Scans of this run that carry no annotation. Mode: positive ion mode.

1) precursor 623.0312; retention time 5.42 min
623.0273 = 76
621.1926 = 23
602.0451 = 29
558.0197 = 87
540.0031 = 100
517.2216 = 25
505.2349 = 30
478.9788 = 32
477.9972 = 31
475.9888 = 25
457.9930 = 27
455.9908 = 38
417.0472 = 26
413.9677 = 23
410.1666 = 26
409.2090 = 22
409.1631 = 52
396.2526 = 24
393.9754 = 44
393.2589 = 29
332.9493 = 26
301.2284 = 22
297.8706 = 24
290.0050 = 23
278.1487 = 29
268.9859 = 25
245.9314 = 22
212.9783 = 30

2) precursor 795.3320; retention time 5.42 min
776.0654 = 6
741.0344 = 6
735.9243 = 6
682.8466 = 6
664.9767 = 6
660.9895 = 6
650.3109 = 6
514.2466 = 6
506.9924 = 7
426.2146 = 7
426.1489 = 6
411.1632 = 14
410.9561 = 7
410.1642 = 17
409.2613 = 7
409.1622 = 100
395.2087 = 8
389.2052 = 6
386.0860 = 7
379.0100 = 6
298.9969 = 6
284.1984 = 6
269.1848 = 6
264.1987 = 6
264.1373 = 6
209.0915 = 6
176.0981 = 6
110.0915 = 10

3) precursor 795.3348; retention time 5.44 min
645.0855 = 6
643.2289 = 6
628.9858 = 7
627.8795 = 6
564.0029 = 7
548.2618 = 6
534.0290 = 6
484.9992 = 6
443.0351 = 6
442.1653 = 7
426.1575 = 6
414.0692 = 6
412.1702 = 6
410.1640 = 49
409.1618 = 100
398.1625 = 6
388.1788 = 6
387.1819 = 12
353.1069 = 6
345.9641 = 7
302.1540 = 6
284.8994 = 6
275.1304 = 7
248.1843 = 6
231.0932 = 7
176.0613 = 10
137.9815 = 6
133.1010 = 8

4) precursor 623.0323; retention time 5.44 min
623.0318 = 100
620.8413 = 29
558.0139 = 83
541.0119 = 34
540.0080 = 99
483.0806 = 29
478.9932 = 50
477.9871 = 35
476.9876 = 41
475.9926 = 65
414.9838 = 28
409.1603 = 58
394.2375 = 28
393.9743 = 54
391.9713 = 42
387.8068 = 27
357.6825 = 30
353.9701 = 30
353.2152 = 28
352.9276 = 28
349.9784 = 29
331.9518 = 41
294.9277 = 30
283.1875 = 37
257.1225 = 28
240.1367 = 31
191.9669 = 27
124.0880 = 35

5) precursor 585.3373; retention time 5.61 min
541.1218 = 13
463.1661 = 14
459.3324 = 15
411.1496 = 11
410.1635 = 13
409.2051 = 11
409.1678 = 43
395.6713 = 10
381.0368 = 14
371.2135 = 21
356.8632 = 16
355.0143 = 11
351.1782 = 13
324.2213 = 10
311.9659 = 17
286.9496 = 13
276.9599 = 11
273.9906 = 13
242.1399 = 15
217.1271 = 15
216.1252 = 100
215.0925 = 11
159.0696 = 11
145.0519 = 11
133.0550 = 11
123.1170 = 16
120.0776 = 13
86.9579 = 14

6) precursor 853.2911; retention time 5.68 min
840.4030 = 9
731.4064 = 10
725.3603 = 9
691.1877 = 8
494.7803 = 10
471.1330 = 18
470.1498 = 12
469.1786 = 12
469.1270 = 13
468.1216 = 15
467.1199 = 19
466.9510 = 10
466.3112 = 9
466.2768 = 8
462.1011 = 9
461.1146 = 13
443.1349 = 12
411.1716 = 13
410.1637 = 20
409.1607 = 100
408.9314 = 10
391.2666 = 11
387.1841 = 10
372.1987 = 11
218.1878 = 10
187.1092 = 12
150.0102 = 9
140.0696 = 10

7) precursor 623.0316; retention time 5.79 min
623.0320 = 100
619.5883 = 34
558.0173 = 64
540.1232 = 41
540.0049 = 90
477.9915 = 65
426.3376 = 40
419.9832 = 38
414.9794 = 36
414.7810 = 42
414.0019 = 35
404.1940 = 38
351.9421 = 36
333.9427 = 36
319.1905 = 42
292.9133 = 40
289.9407 = 34
285.9503 = 35
283.2772 = 40
282.2786 = 45
270.9801 = 38
268.9210 = 39
263.1496 = 37
245.9313 = 34
243.9092 = 43
229.9251 = 42
151.0077 = 39
99.0476 = 34

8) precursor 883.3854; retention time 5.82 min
838.1412 = 8
808.9240 = 9
800.7694 = 7
689.9927 = 8
680.6778 = 7
666.9935 = 7
572.7753 = 8
529.1024 = 8
508.7356 = 6
456.9162 = 7
454.1902 = 30
453.2608 = 11
453.1884 = 100
451.1979 = 7
449.3125 = 7
421.1945 = 7
409.1653 = 8
360.2738 = 7
353.2228 = 8
342.8728 = 11
328.9924 = 7
310.3041 = 10
305.0531 = 7
298.1416 = 8
264.0988 = 7
257.1194 = 8
226.9390 = 7
155.0826 = 7

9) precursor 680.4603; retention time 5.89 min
680.4656 = 100
642.3519 = 26
641.1786 = 20
590.3000 = 20
565.2073 = 24
555.0831 = 24
554.2170 = 28
526.9964 = 21
526.3942 = 23
503.0839 = 24
458.1746 = 26
453.1929 = 27
409.1660 = 29
358.9053 = 23
346.9779 = 23
331.1735 = 26
293.2062 = 29
285.0941 = 22
271.9578 = 27
264.2700 = 24
244.1609 = 24
242.0379 = 21
165.0198 = 27
164.9305 = 20
162.0457 = 32
158.0273 = 31
157.1340 = 22
126.0552 = 25

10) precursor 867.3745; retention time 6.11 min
682.9495 = 3
613.0144 = 3
604.5392 = 4
515.9965 = 3
457.1700 = 3
456.1756 = 2
455.1688 = 18
454.1678 = 32
453.1669 = 100
452.1516 = 2
440.1978 = 2
438.2606 = 2
438.1952 = 8
437.1924 = 13
425.2912 = 2
413.7973 = 3
413.1668 = 2
379.1605 = 3
365.1451 = 2
352.7962 = 4
343.2180 = 2
335.8886 = 2
317.2186 = 3
290.2451 = 3
290.0588 = 3
282.8024 = 2
233.1825 = 2
193.1250 = 3

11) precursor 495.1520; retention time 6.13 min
493.1287 = 11
440.7495 = 8
439.2109 = 7
438.2532 = 11
438.1950 = 35
437.1948 = 100
436.9933 = 10
435.3617 = 8
423.1958 = 13
355.2880 = 8
353.9928 = 10
336.0715 = 6
305.2892 = 10
303.1210 = 11
298.0836 = 7
287.1148 = 9
215.1918 = 9
211.1028 = 10
203.1075 = 12
193.0094 = 8
184.0736 = 10
158.1173 = 7
157.0593 = 7
136.1639 = 11
123.1178 = 11
110.9819 = 14
98.9785 = 13
97.0656 = 10

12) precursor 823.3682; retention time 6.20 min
805.2186 = 9
790.2395 = 8
721.0895 = 9
692.9610 = 7
643.9951 = 8
598.6602 = 8
593.9952 = 11
558.2767 = 8
490.8180 = 10
440.9203 = 9
440.1985 = 10
438.1943 = 32
437.1949 = 100
426.7195 = 9
425.9807 = 9
414.8580 = 12
413.3209 = 8
410.1627 = 8
357.9492 = 8
341.8830 = 8
328.9884 = 8
267.1212 = 8
212.1031 = 14
185.0782 = 14
184.0727 = 14
164.9304 = 9
152.1458 = 10
149.0138 = 11

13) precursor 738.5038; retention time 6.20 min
738.5015 = 12
703.3079 = 7
698.0408 = 7
648.3507 = 6
623.0569 = 6
613.0792 = 7
579.8372 = 6
568.1503 = 6
522.7335 = 6
513.0078 = 8
511.1186 = 6
439.2111 = 6
438.1987 = 23
437.2622 = 6
437.1932 = 100
436.1249 = 6
418.9574 = 10
403.8824 = 6
346.8518 = 6
341.2144 = 6
320.2925 = 6
316.1755 = 8
310.1813 = 6
296.9348 = 9
266.0242 = 7
184.0727 = 9
176.9247 = 7
164.0075 = 8

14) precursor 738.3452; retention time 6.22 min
629.1154 = 7
626.0677 = 7
573.2556 = 9
546.2715 = 7
544.9111 = 8
472.2111 = 10
445.2596 = 10
439.2135 = 16
438.2426 = 10
438.2027 = 14
437.2542 = 9
437.1924 = 100
426.6993 = 8
405.0540 = 8
383.1002 = 9
380.0598 = 8
375.1926 = 8
373.1701 = 7
352.2147 = 9
349.1920 = 10
324.1463 = 7
307.1327 = 8
273.1227 = 9
228.9798 = 8
204.0832 = 9
184.0710 = 11
175.1525 = 8
133.0482 = 12

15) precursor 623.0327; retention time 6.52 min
623.0298 = 100
621.4174 = 29
621.1947 = 29
620.8213 = 24
576.4343 = 26
558.0150 = 25
540.0073 = 77
477.9860 = 52
475.9937 = 24
473.9923 = 31
453.2520 = 28
417.7784 = 25
396.9495 = 23
370.9576 = 24
363.2869 = 38
351.9386 = 23
339.2822 = 25
326.7677 = 27
325.2638 = 22
321.1790 = 30
268.9828 = 23
252.9322 = 28
248.9802 = 24
229.9554 = 24
227.9852 = 25
226.1789 = 24
125.9906 = 38
98.9844 = 30

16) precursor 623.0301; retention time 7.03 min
623.0319 = 100
620.4779 = 21
584.9255 = 22
558.0160 = 20
541.0131 = 53
540.0012 = 43
537.1372 = 21
476.0057 = 24
451.8300 = 20
423.1413 = 20
415.9703 = 43
375.2223 = 25
354.0178 = 20
346.1775 = 21
333.9638 = 23
331.9508 = 39
312.0002 = 24
310.9407 = 21
289.9420 = 25
270.0002 = 21
265.0102 = 21
230.0844 = 25
205.1660 = 22
195.0411 = 20
186.9648 = 26
176.9957 = 26
123.1241 = 23
109.1048 = 21

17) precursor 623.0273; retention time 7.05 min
623.0311 = 81
620.3940 = 37
585.3538 = 31
558.0203 = 63
541.0079 = 49
540.0107 = 35
477.9869 = 55
475.9937 = 35
474.3202 = 37
455.9882 = 54
443.2554 = 58
415.9812 = 48
381.2999 = 31
374.2490 = 34
357.0427 = 30
342.3015 = 63
341.3008 = 100
332.9259 = 31
287.9601 = 57
285.0195 = 30
283.0183 = 72
268.8127 = 30
267.9397 = 30
265.0073 = 56
227.1451 = 39
224.8739 = 31
203.0560 = 32
149.0135 = 30

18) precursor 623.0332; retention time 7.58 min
623.0241 = 96
620.4304 = 43
620.3508 = 36
601.1725 = 26
584.2397 = 25
582.2667 = 38
580.8717 = 31
479.3695 = 26
455.9815 = 26
446.2835 = 24
439.4239 = 25
357.2651 = 23
352.2959 = 25
325.2427 = 50
324.2625 = 25
324.2142 = 30
323.2540 = 100
322.3735 = 25
321.2409 = 54
320.2214 = 30
319.2729 = 24
319.2248 = 42
288.9260 = 32
282.8429 = 40
264.2699 = 50
187.0115 = 31
159.0635 = 25
133.0940 = 24

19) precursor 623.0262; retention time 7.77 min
623.0320 = 100
619.4308 = 48
541.0092 = 42
540.0113 = 37
534.1846 = 22
477.9879 = 31
475.9954 = 57
456.0618 = 18
455.9847 = 22
416.0572 = 18
391.9803 = 20
387.3211 = 19
376.9462 = 18
373.9727 = 17
341.3171 = 17
321.2251 = 27
291.0180 = 21
282.2747 = 19
281.7640 = 19
269.9380 = 20
268.2072 = 19
264.2647 = 24
253.2546 = 19
213.0739 = 17
184.0951 = 18
168.0002 = 17
91.0722 = 22
87.0450 = 20

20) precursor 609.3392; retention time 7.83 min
609.3385 = 100
607.4118 = 8
593.5139 = 5
573.4069 = 4
537.0964 = 5
517.1894 = 5
505.1539 = 4
484.0589 = 5
468.3736 = 7
467.3619 = 5
425.3984 = 5
413.1548 = 5
337.9904 = 5
321.2391 = 7
314.2235 = 5
311.2475 = 5
309.2084 = 4
261.9094 = 5
193.1969 = 5
184.0750 = 16
183.2087 = 6
180.9422 = 5
138.0793 = 7
125.0017 = 6
104.1085 = 13
100.9917 = 6
98.9842 = 5
87.0987 = 4

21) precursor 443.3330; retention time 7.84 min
443.3341 = 100
424.0255 = 9
343.2181 = 15
341.3253 = 12
340.3627 = 11
340.3242 = 23
327.1913 = 12
310.3140 = 14
283.2618 = 26
280.1478 = 12
275.0606 = 10
263.0978 = 12
262.1185 = 14
258.1143 = 12
253.2354 = 12
243.1428 = 10
222.0896 = 11
214.1807 = 10
203.1128 = 13
184.0680 = 15
173.0147 = 9
158.0770 = 12
157.1013 = 11
137.1396 = 9
132.1050 = 18
128.1460 = 14
122.0831 = 13
103.0941 = 14

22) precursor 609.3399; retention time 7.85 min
609.3377 = 100
537.1515 = 8
510.5472 = 9
467.3735 = 8
463.2381 = 10
457.3655 = 10
427.4542 = 9
425.3965 = 13
387.2659 = 10
386.8123 = 14
361.2772 = 11
359.0364 = 8
356.2357 = 8
339.2852 = 11
321.2497 = 11
263.0687 = 9
232.9761 = 11
217.0792 = 11
194.1290 = 11
193.0559 = 10
189.1293 = 11
184.1165 = 10
184.0701 = 21
170.9630 = 9
155.1095 = 10
105.0937 = 10
104.1074 = 10
98.9921 = 11

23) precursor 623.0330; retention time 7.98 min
623.0352 = 70
620.4500 = 34
583.3898 = 23
540.0088 = 100
477.9851 = 39
475.9939 = 23
464.5106 = 21
455.9930 = 42
445.0205 = 25
440.4239 = 25
439.4091 = 43
393.9678 = 32
353.9604 = 26
350.2514 = 28
343.2224 = 25
311.9477 = 23
292.9986 = 21
207.9664 = 22
204.0917 = 27
186.1481 = 25
184.0750 = 21
151.1569 = 21
122.1097 = 24
109.1072 = 29
98.9855 = 23
97.1047 = 26
91.0458 = 23
79.0550 = 50

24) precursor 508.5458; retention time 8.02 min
508.5445 = 100
474.9579 = 8
469.3470 = 9
465.2520 = 8
403.2975 = 8
369.3370 = 26
338.3349 = 8
335.9948 = 9
335.2228 = 8
300.2805 = 8
287.1696 = 8
284.2949 = 14
283.2632 = 12
276.8541 = 8
256.2638 = 11
242.2791 = 8
204.0882 = 8
201.1236 = 8
177.9601 = 9
167.1794 = 9
156.9197 = 7
155.0095 = 17
140.0685 = 8
133.0826 = 9
123.0803 = 9
93.0674 = 8
89.0801 = 8
89.0623 = 8

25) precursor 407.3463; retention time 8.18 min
405.3307 = 17
368.3864 = 9
351.2714 = 6
349.3479 = 12
325.2315 = 9
293.2470 = 13
291.2442 = 12
288.1969 = 7
267.3129 = 11
266.2804 = 9
265.3276 = 7
265.2661 = 13
264.2664 = 67
262.1897 = 7
228.2013 = 11
224.0643 = 14
217.2055 = 11
211.0940 = 8
207.1129 = 13
185.0704 = 10
184.0753 = 100
171.9993 = 12
165.0938 = 8
157.0243 = 12
151.0369 = 10
149.1303 = 12
125.0032 = 15
109.1051 = 8

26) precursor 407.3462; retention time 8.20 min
405.3285 = 10
405.2538 = 10
368.3875 = 11
338.0127 = 10
299.1275 = 10
292.2959 = 11
286.1353 = 11
266.2816 = 13
265.2686 = 19
264.2694 = 39
264.1437 = 11
252.2686 = 10
251.0419 = 9
224.1505 = 11
222.2202 = 12
209.0771 = 15
186.0787 = 9
185.0794 = 11
184.0740 = 100
180.1171 = 15
162.9959 = 9
157.0990 = 10
125.1352 = 9
124.0281 = 8
116.1030 = 12
95.0840 = 13
93.0731 = 11
86.0999 = 14

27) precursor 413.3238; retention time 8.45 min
413.3246 = 100
398.2849 = 12
359.2477 = 5
352.3822 = 6
351.2860 = 8
319.1904 = 7
311.1797 = 5
298.2857 = 9
284.1748 = 7
265.2626 = 13
264.2698 = 12
253.0458 = 11
217.1233 = 7
205.0980 = 13
187.1636 = 10
184.0732 = 21
153.0936 = 7
140.8848 = 10
132.1051 = 13
122.9721 = 8
86.0962 = 13
82.0636 = 16
58.9097 = 12

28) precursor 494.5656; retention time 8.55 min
494.5644 = 100
492.5527 = 9
468.0905 = 10
441.1752 = 16
419.3402 = 8
413.0706 = 10
380.2859 = 11
379.2823 = 14
355.3292 = 11
352.3042 = 10
351.2119 = 10
345.1216 = 10
342.2435 = 12
340.3266 = 10
333.0247 = 12
326.1033 = 9
319.1908 = 9
307.0665 = 9
305.2127 = 9
284.1819 = 9
269.0481 = 8
242.2835 = 12
228.1684 = 14
184.0737 = 12
182.8890 = 10
162.9985 = 13
109.0989 = 10
82.9440 = 11

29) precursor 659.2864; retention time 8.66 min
659.2844 = 100
657.1876 = 6
617.3440 = 6
584.2552 = 5
583.2498 = 7
582.2585 = 6
581.2558 = 6
551.3224 = 7
529.2573 = 7
487.4196 = 5
481.9449 = 8
463.4056 = 7
419.3073 = 7
405.3378 = 6
395.1375 = 5
393.0776 = 5
382.3688 = 6
380.2804 = 5
337.0121 = 5
316.9854 = 5
271.9904 = 6
266.8320 = 5
264.2689 = 13
259.1343 = 7
236.2404 = 6
192.1375 = 5
179.0649 = 6
144.0679 = 7

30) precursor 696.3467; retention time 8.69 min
681.6787 = 7
660.2927 = 13
659.2856 = 100
640.0063 = 7
637.3041 = 18
632.6353 = 7
618.4117 = 9
617.4601 = 7
608.2803 = 7
596.4689 = 8
583.2511 = 7
582.3340 = 8
581.2397 = 26
551.5201 = 10
534.8745 = 8
530.0903 = 7
524.4668 = 8
449.1395 = 7
394.0968 = 6
370.0432 = 7
337.0232 = 9
279.1245 = 6
274.1190 = 7
204.0974 = 9
185.0810 = 8
176.0718 = 9
166.1017 = 7
133.0849 = 7

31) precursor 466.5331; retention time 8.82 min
466.5352 = 100
457.9317 = 4
448.3939 = 4
447.1908 = 5
426.2966 = 7
379.2384 = 7
369.3397 = 8
368.3450 = 7
347.1591 = 5
339.1539 = 6
328.3253 = 7
325.1669 = 7
282.2881 = 7
242.2759 = 5
184.0763 = 6
183.0583 = 10
124.0724 = 5
119.0820 = 6
98.9823 = 8

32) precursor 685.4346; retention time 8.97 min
685.4370 = 100
683.5370 = 12
622.1734 = 10
609.4026 = 11
608.3873 = 14
551.3046 = 9
503.1099 = 10
468.9633 = 12
467.8705 = 9
419.3477 = 11
353.2707 = 16
344.7814 = 10
337.3001 = 11
333.1656 = 9
264.2599 = 11
214.0819 = 15
184.0740 = 22
175.1365 = 9
173.1350 = 10
157.1263 = 17
127.1489 = 11
126.0564 = 11
125.0040 = 11
122.8905 = 12
120.0644 = 11
112.0627 = 9
102.0914 = 13
86.1017 = 9

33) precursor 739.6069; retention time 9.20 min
682.4775 = 8
603.5362 = 4
601.5110 = 7
600.4952 = 8
599.5896 = 4
599.5039 = 7
580.7280 = 4
558.4836 = 7
431.2939 = 4
385.2371 = 7
383.3072 = 7
382.2990 = 28
381.2988 = 100
380.3193 = 4
342.2985 = 4
298.7565 = 4
264.2654 = 4
263.2400 = 6
204.0917 = 5
186.0829 = 7
185.0772 = 11
184.1084 = 5
184.0747 = 63
168.0930 = 5
164.1960 = 6
134.9996 = 4
115.0794 = 4
95.0879 = 4

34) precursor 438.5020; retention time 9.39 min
438.5048 = 100
436.3595 = 8
418.3105 = 5
403.2633 = 8
402.0428 = 6
401.3535 = 6
378.4026 = 8
371.1718 = 10
359.3382 = 9
340.3300 = 7
327.3139 = 8
326.2933 = 5
280.3077 = 11
277.1782 = 8
270.3209 = 7
242.2975 = 8
235.1691 = 8
215.2207 = 7
192.1017 = 10
189.0311 = 10
187.1500 = 14
161.1334 = 10
106.0783 = 10

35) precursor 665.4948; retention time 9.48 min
665.4943 = 73
662.5183 = 12
662.4160 = 12
649.6299 = 19
631.6051 = 12
630.6105 = 16
578.8609 = 13
551.3210 = 19
521.2890 = 11
508.4210 = 12
506.8669 = 12
495.2620 = 18
403.3232 = 13
353.2325 = 16
309.2786 = 12
283.2742 = 12
282.2779 = 23
265.2729 = 18
264.2663 = 100
259.2399 = 12
253.2694 = 16
252.2652 = 19
240.2381 = 12
223.1397 = 17
215.9825 = 15
189.0092 = 11
166.0939 = 13
138.0561 = 18

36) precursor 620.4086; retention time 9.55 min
620.4106 = 63
618.5094 = 59
617.9266 = 26
617.6894 = 26
617.5771 = 38
617.4276 = 40
575.3032 = 26
569.3113 = 29
536.1619 = 30
515.3288 = 28
473.2996 = 28
342.9973 = 27
287.2525 = 26
282.2820 = 26
264.2691 = 100
245.1369 = 29
221.1438 = 27
191.2072 = 26
186.0990 = 28
184.1166 = 31
180.0823 = 29
179.1153 = 30
169.2003 = 28
168.0723 = 43
166.0945 = 41
147.0957 = 39
89.0612 = 30
87.0487 = 29

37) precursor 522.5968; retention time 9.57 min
522.5977 = 100
520.6590 = 2
520.5921 = 2
520.5457 = 2
520.2645 = 2
506.5096 = 2
501.3600 = 2
495.0818 = 2
490.7391 = 2
418.9740 = 2
403.4075 = 2
310.2200 = 2
284.2925 = 2
270.3168 = 2
264.0213 = 2
254.2840 = 2
254.2333 = 2
252.3068 = 2
251.1398 = 2
245.1497 = 2
230.7580 = 3
210.1104 = 2
203.1869 = 3
184.0738 = 2
182.1613 = 2
153.1381 = 2
133.0987 = 2
94.0865 = 3

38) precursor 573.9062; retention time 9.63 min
571.5224 = 49
565.3919 = 47
559.6683 = 49
532.3492 = 42
530.5337 = 100
515.3311 = 90
459.2646 = 63
429.3561 = 63
407.3378 = 42
405.2903 = 44
387.3686 = 40
318.1370 = 48
291.2253 = 46
233.1793 = 43
229.1483 = 43
215.1598 = 46
192.0000 = 42
188.1196 = 42
166.0915 = 54
157.1191 = 45
144.0835 = 56
133.0862 = 42
125.1376 = 39
125.0998 = 45
125.0731 = 46
102.0675 = 42
87.0507 = 58
86.0998 = 39

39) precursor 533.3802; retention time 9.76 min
533.3860 = 11
515.4958 = 12
495.4128 = 10
495.2998 = 100
490.3774 = 11
489.3171 = 10
474.3259 = 13
473.3151 = 14
417.4287 = 10
417.2542 = 30
411.3630 = 10
396.3395 = 9
363.2085 = 10
362.1960 = 32
361.1936 = 60
347.1812 = 11
318.8034 = 13
305.1295 = 20
292.2332 = 9
284.2955 = 9
282.2762 = 9
268.2951 = 10
264.2653 = 9
251.1251 = 9
249.0700 = 12
222.1816 = 11
147.1270 = 10
121.1034 = 12

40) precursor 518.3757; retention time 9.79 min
516.6653 = 6
516.4271 = 6
516.3525 = 15
515.3558 = 17
515.3124 = 18
475.3491 = 8
473.3211 = 9
418.2675 = 15
417.2553 = 33
416.3652 = 9
415.3923 = 6
403.1873 = 6
399.9886 = 8
362.1956 = 28
361.1922 = 100
355.6810 = 6
335.0696 = 8
333.9135 = 6
306.1383 = 7
305.1302 = 38
270.3160 = 12
259.1374 = 6
256.2559 = 8
195.9976 = 6
193.1223 = 6
155.0403 = 6
143.9878 = 7
124.0900 = 6

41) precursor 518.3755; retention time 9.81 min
516.3484 = 39
515.3554 = 30
474.3211 = 18
473.3145 = 40
455.2343 = 17
418.2654 = 31
417.2570 = 62
413.4864 = 18
363.1843 = 17
362.1909 = 42
361.1923 = 100
341.3023 = 16
337.2674 = 20
305.1277 = 53
303.2672 = 18
282.3081 = 17
277.1119 = 19
270.3143 = 29
240.2319 = 20
235.1294 = 17
207.0985 = 22
202.1141 = 22
201.1629 = 21
193.1970 = 17
184.0735 = 17
177.1600 = 19
161.1308 = 17
147.1270 = 17

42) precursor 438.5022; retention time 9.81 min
438.5044 = 100
436.4194 = 12
436.3719 = 10
421.4142 = 5
391.3728 = 7
354.2691 = 11
347.3256 = 14
341.1114 = 6
315.2747 = 9
305.3200 = 8
296.1131 = 13
271.1451 = 10
252.1549 = 11
243.0252 = 9
242.2721 = 13
214.2536 = 10
208.2099 = 10
202.1057 = 13
201.2080 = 11
198.9614 = 7
184.0708 = 11
182.9721 = 7
179.0675 = 6
172.1348 = 8
149.0356 = 8
149.0186 = 10
147.0933 = 15
102.0914 = 11

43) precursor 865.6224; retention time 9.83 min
865.6188 = 100
863.7462 = 14
863.5677 = 16
862.6375 = 13
808.7476 = 13
806.5670 = 12
782.5604 = 13
776.6246 = 14
723.5200 = 18
605.5670 = 17
603.5274 = 26
575.4321 = 13
496.2894 = 12
460.8715 = 12
440.3693 = 12
426.3130 = 12
341.2326 = 13
339.0147 = 12
242.2883 = 11
239.2440 = 16
224.0999 = 12
204.0972 = 17
184.0782 = 32
169.1901 = 14
163.1278 = 17
148.9677 = 13
134.0911 = 12
133.0917 = 12

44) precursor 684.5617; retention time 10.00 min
682.3689 = 42
681.4034 = 42
680.2727 = 50
667.5439 = 43
664.4593 = 54
644.1768 = 45
581.3221 = 49
580.4885 = 41
545.3517 = 48
506.9120 = 44
488.3330 = 50
403.3234 = 45
400.2633 = 45
390.2649 = 41
276.1765 = 51
253.2864 = 44
239.1642 = 45
234.1705 = 45
229.1430 = 59
203.1301 = 83
180.0905 = 53
177.1098 = 58
175.1025 = 52
170.1171 = 42
133.0848 = 100
117.0947 = 51
111.1263 = 46
89.0632 = 57

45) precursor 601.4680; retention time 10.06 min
601.4655 = 100
599.6354 = 9
599.5237 = 8
599.4854 = 10
598.3997 = 10
594.7050 = 13
580.5096 = 11
537.5228 = 9
507.4106 = 10
481.3011 = 11
468.3199 = 8
464.3707 = 8
447.3102 = 11
392.3070 = 8
385.9273 = 8
376.2572 = 10
351.2018 = 11
318.1840 = 9
295.1744 = 12
265.1796 = 14
264.2675 = 12
241.1581 = 9
206.1079 = 8
198.1276 = 9
181.0929 = 11
164.9846 = 8
121.0995 = 9
117.0973 = 8

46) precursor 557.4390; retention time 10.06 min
557.4388 = 100
554.6025 = 6
554.5182 = 12
554.3638 = 10
539.6218 = 7
517.4089 = 6
515.3761 = 8
513.3429 = 7
489.4995 = 8
457.2531 = 8
440.6965 = 10
393.2880 = 7
376.4115 = 9
349.2896 = 7
343.7724 = 6
330.1877 = 7
307.1231 = 6
297.0831 = 8
283.2653 = 8
266.2813 = 7
265.0339 = 11
246.1568 = 8
209.9727 = 9
208.1247 = 10
166.0997 = 7
139.0745 = 8
123.1226 = 9
102.9211 = 7

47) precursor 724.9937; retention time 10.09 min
722.6557 = 45
721.6151 = 26
721.5769 = 30
686.4335 = 28
685.4327 = 100
667.4927 = 25
666.4841 = 80
542.5025 = 31
399.2440 = 24
337.2763 = 24
313.8230 = 27
287.1961 = 26
286.3041 = 23
273.1922 = 33
259.1637 = 27
233.1721 = 23
230.1879 = 24
229.1387 = 71
215.1134 = 27
203.1303 = 66
200.1202 = 45
197.0738 = 27
184.0756 = 59
175.1344 = 27
157.1214 = 27
145.0933 = 36
99.0874 = 28
87.0472 = 26

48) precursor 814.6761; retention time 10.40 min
812.6221 = 7
812.4973 = 5
811.5959 = 7
797.6652 = 9
796.6754 = 7
673.4305 = 5
635.6177 = 5
634.6109 = 15
618.6038 = 7
617.6018 = 8
616.6675 = 6
616.5999 = 14
604.6187 = 6
370.3730 = 5
287.1887 = 5
283.2860 = 8
282.2820 = 5
265.2704 = 12
264.2704 = 47
241.0893 = 4
237.1425 = 5
185.0786 = 7
184.0747 = 100
156.0978 = 7
132.1051 = 5
125.0063 = 5
109.1092 = 4
87.0458 = 10

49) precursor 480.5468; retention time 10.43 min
480.5468 = 100
478.4469 = 4
464.5188 = 8
461.3239 = 5
437.3834 = 6
300.2872 = 5
289.1255 = 5
286.3033 = 5
284.2947 = 9
282.3181 = 8
279.1342 = 5
274.2768 = 5
270.2751 = 6
258.2796 = 10
257.2705 = 8
256.2649 = 17
254.2867 = 5
228.2347 = 5
224.2040 = 5
215.1770 = 5
212.0191 = 6
211.1054 = 5
195.1359 = 5
183.0232 = 7
164.1551 = 5
122.0130 = 4
81.0719 = 6
69.9204 = 5

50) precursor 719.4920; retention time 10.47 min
719.4950 = 21
717.4213 = 14
605.5890 = 12
579.5569 = 12
579.5229 = 14
578.5209 = 26
577.5184 = 100
576.5050 = 21
575.5065 = 23
529.3760 = 17
438.3193 = 13
433.3312 = 11
403.2433 = 18
378.2402 = 14
333.1733 = 11
320.2034 = 12
293.2025 = 16
258.2678 = 12
253.1027 = 13
206.1392 = 11
204.1465 = 15
203.1243 = 11
193.1666 = 12
185.0863 = 12
184.0747 = 52
157.1232 = 32
120.9657 = 12
117.0947 = 14

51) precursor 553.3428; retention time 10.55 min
551.6328 = 34
550.6263 = 56
550.5125 = 13
535.4542 = 13
535.3668 = 17
530.3195 = 13
526.4401 = 14
506.5679 = 14
499.3193 = 14
499.2827 = 14
498.2846 = 50
497.2794 = 100
441.2190 = 34
343.2115 = 13
296.2573 = 17
285.2907 = 15
284.3027 = 15
282.3167 = 21
270.3203 = 14
268.2996 = 26
267.2677 = 14
252.2690 = 13
241.1915 = 17
229.2327 = 14
163.0722 = 15
121.1102 = 20
109.1031 = 14
89.0614 = 14

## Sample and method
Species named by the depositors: Homo sapiens
MS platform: maXis
Preparation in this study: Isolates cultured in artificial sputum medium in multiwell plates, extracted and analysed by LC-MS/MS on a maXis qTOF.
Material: culture
Medium: artificial sputum medium
Dataset: CF Strains ASM Media
MassIVE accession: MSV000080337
